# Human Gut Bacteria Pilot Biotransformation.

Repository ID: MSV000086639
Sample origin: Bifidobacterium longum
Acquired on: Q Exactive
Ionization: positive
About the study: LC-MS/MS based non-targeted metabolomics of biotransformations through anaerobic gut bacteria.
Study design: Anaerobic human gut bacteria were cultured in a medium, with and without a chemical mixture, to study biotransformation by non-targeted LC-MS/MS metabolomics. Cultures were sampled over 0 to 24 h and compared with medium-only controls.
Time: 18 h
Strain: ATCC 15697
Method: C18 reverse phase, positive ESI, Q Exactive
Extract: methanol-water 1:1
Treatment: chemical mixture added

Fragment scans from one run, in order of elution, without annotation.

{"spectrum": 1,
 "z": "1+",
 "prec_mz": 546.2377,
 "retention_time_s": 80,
 "mass": [70.066, 72.082, 74.061, 119.082, 157.098, 185.093, 187.108, 203.103, 215.140, 216.143, 230.114, 235.093, 245.078, 332.146],
 "rel_int": [100, 11, 5, 4, 12, 17, 8, 36, 10, 6, 5, 12, 4, 29]}

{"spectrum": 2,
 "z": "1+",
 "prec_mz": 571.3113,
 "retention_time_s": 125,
 "mass": [70.066, 72.082, 86.097, 133.061, 197.129, 213.088, 215.140, 230.114, 243.135],
 "rel_int": [56, 16, 4, 9, 6, 12, 25, 100, 10]}

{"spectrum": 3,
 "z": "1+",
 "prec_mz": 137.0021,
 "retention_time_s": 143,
 "mass": [67.994, 76.999, 86.004, 95.010, 97.995, 107.001, 116.006, 125.011],
 "rel_int": [5, 23, 32, 5, 15, 90, 100, 4]}

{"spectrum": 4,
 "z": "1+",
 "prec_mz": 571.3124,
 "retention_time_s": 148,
 "mass": [70.066, 72.082, 133.061, 187.108, 197.129, 213.088, 215.140, 230.114, 243.135],
 "rel_int": [58, 22, 9, 11, 7, 12, 24, 100, 10]}

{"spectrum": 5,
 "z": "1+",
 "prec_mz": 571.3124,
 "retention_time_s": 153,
 "mass": [70.066, 72.082, 86.097, 133.061, 187.108, 197.129, 213.088, 215.140, 230.114, 243.135],
 "rel_int": [61, 19, 5, 8, 5, 6, 12, 23, 100, 10]}

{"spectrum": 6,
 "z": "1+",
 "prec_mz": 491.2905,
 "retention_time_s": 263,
 "mass": [70.066, 72.082, 86.097, 136.076, 229.155, 235.145],
 "rel_int": [87, 7, 5, 20, 100, 9]}

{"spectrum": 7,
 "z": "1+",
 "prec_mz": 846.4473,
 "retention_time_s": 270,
 "mass": [70.066, 86.097, 133.061, 194.118, 213.088, 230.115, 230.140, 239.140, 243.135, 293.150, 305.150, 321.145, 323.161, 329.183, 333.145, 351.156, 369.167, 434.230],
 "rel_int": [46, 20, 8, 8, 11, 100, 18, 7, 9, 25, 6, 25, 18, 7, 7, 20, 9, 7]}

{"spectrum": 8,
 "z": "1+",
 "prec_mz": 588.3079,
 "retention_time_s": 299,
 "mass": [70.066, 71.069, 120.081, 157.098, 185.093, 199.108, 205.119, 217.134, 227.103, 229.119, 229.155, 245.132, 302.172, 303.175, 344.183],
 "rel_int": [100, 4, 4, 6, 9, 21, 5, 13, 24, 10, 9, 4, 15, 12, 27]}

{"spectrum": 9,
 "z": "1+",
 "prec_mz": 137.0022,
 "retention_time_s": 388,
 "mass": [56.966, 67.994, 76.999, 81.071, 86.004, 97.995, 107.001, 116.006, 120.002],
 "rel_int": [4, 5, 28, 6, 28, 16, 78, 100, 9]}

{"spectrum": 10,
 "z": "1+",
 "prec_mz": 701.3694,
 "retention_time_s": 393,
 "mass": [70.066, 72.082, 86.097, 199.108, 211.109, 217.134, 227.103, 229.119, 230.115, 344.182],
 "rel_int": [100, 7, 11, 13, 9, 7, 19, 8, 8, 23]}

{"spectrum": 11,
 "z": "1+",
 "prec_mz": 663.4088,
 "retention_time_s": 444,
 "mass": [70.066, 86.097, 181.097, 183.150, 211.145, 245.187, 296.233, 342.240, 504.320],
 "rel_int": [100, 35, 5, 92, 21, 4, 10, 13, 5]}

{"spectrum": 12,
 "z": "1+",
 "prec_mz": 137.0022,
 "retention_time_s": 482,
 "mass": [76.999, 81.071, 86.004, 95.010, 95.086, 97.996, 107.001, 116.006, 119.069, 120.002],
 "rel_int": [28, 5, 35, 6, 6, 13, 93, 100, 4, 12]}

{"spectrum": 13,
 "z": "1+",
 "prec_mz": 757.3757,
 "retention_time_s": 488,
 "mass": [70.066, 89.061, 199.108, 227.103, 229.120, 267.134, 344.183],
 "rel_int": [100, 5, 22, 32, 11, 18, 41]}

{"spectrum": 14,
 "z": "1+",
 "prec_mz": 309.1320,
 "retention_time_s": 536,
 "mass": [73.007, 74.932, 101.004, 122.010, 152.945, 170.956, 188.967, 230.960, 296.954, 309.132],
 "rel_int": [1, 3, 2, 2, 15, 20, 5, 11, 2, 100]}

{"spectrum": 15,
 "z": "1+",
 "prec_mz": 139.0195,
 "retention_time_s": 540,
 "mass": [56.966, 67.994, 76.999, 79.022, 86.004, 97.996, 107.001, 110.997, 116.006, 120.002, 125.011],
 "rel_int": [25, 4, 17, 18, 21, 16, 99, 4, 100, 8, 5]}

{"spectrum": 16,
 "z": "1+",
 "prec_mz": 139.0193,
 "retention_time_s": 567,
 "mass": [56.966, 76.999, 79.022, 86.004, 97.996, 107.001, 110.997, 116.006, 120.002, 125.011],
 "rel_int": [26, 19, 17, 21, 18, 100, 5, 99, 9, 4]}

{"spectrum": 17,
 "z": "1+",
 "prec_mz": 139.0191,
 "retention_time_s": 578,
 "mass": [56.966, 67.994, 76.999, 79.022, 86.004, 97.996, 107.001, 110.997, 116.006, 120.002],
 "rel_int": [25, 4, 17, 14, 19, 18, 96, 6, 100, 8]}

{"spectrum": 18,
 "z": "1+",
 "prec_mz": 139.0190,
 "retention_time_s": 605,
 "mass": [56.966, 67.994, 76.999, 79.022, 86.004, 97.996, 107.001, 110.997, 116.006, 120.002, 125.011],
 "rel_int": [25, 5, 17, 16, 21, 19, 95, 5, 100, 9, 5]}

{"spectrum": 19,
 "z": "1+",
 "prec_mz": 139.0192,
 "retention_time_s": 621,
 "mass": [56.966, 76.999, 79.022, 86.004, 97.996, 107.001, 110.997, 116.006, 120.002],
 "rel_int": [22, 14, 16, 18, 17, 93, 5, 100, 10]}

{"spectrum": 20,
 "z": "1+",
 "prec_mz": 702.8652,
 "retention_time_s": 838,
 "mass": [90.977, 91.891, 158.964, 226.952, 362.929, 680.143],
 "rel_int": [70, 6, 61, 100, 9, 4]}

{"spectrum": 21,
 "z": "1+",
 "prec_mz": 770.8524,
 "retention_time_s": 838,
 "mass": [90.977, 158.965, 226.952, 362.928, 380.790],
 "rel_int": [48, 49, 100, 8, 4]}

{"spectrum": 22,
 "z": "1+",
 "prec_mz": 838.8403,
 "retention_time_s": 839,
 "mass": [90.977, 91.888, 158.965, 226.952, 277.954, 362.929, 430.917, 436.782],
 "rel_int": [44, 11, 46, 100, 4, 8, 6, 5]}

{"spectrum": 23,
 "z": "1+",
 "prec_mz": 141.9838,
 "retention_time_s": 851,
 "mass": [56.966, 59.931, 67.994, 68.992, 76.999, 77.997, 79.022, 86.004, 87.002, 89.009, 95.010, 96.007, 98.014, 100.957, 101.004, 109.020, 110.018, 118.968],
 "rel_int": [17, 11, 13, 7, 71, 48, 14, 100, 65, 43, 18, 10, 62, 22, 24, 13, 12, 67]}

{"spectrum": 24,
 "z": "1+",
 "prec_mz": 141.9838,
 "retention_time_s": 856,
 "mass": [56.966, 59.931, 67.994, 68.992, 76.999, 77.997, 79.022, 86.004, 87.002, 89.009, 95.010, 96.007, 98.014, 100.958, 101.004, 109.020, 110.018, 118.968],
 "rel_int": [18, 11, 13, 8, 70, 45, 13, 100, 54, 37, 15, 7, 66, 17, 36, 12, 9, 55]}

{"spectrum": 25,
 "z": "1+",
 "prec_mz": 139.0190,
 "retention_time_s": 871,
 "mass": [56.966, 76.999, 79.022, 86.004, 97.996, 107.001, 116.006, 120.002],
 "rel_int": [33, 18, 14, 19, 18, 100, 99, 6]}

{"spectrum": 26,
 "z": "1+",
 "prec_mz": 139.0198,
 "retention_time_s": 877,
 "mass": [56.966, 67.994, 76.999, 79.022, 86.004, 97.996, 107.001, 116.006, 120.002],
 "rel_int": [32, 4, 18, 14, 21, 18, 99, 100, 5]}

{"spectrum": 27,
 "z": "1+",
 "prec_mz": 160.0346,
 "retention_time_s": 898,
 "mass": [76.999, 79.022, 80.021, 80.026, 81.018, 82.021, 86.004, 97.995, 107.001, 107.999, 108.997, 113.964, 116.006, 117.004, 118.002],
 "rel_int": [7, 49, 16, 46, 61, 46, 7, 16, 98, 11, 6, 4, 100, 13, 7]}

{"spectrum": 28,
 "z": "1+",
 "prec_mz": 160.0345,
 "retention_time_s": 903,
 "mass": [79.022, 80.021, 80.025, 81.018, 82.021, 114.092],
 "rel_int": [81, 23, 73, 100, 67, 4]}
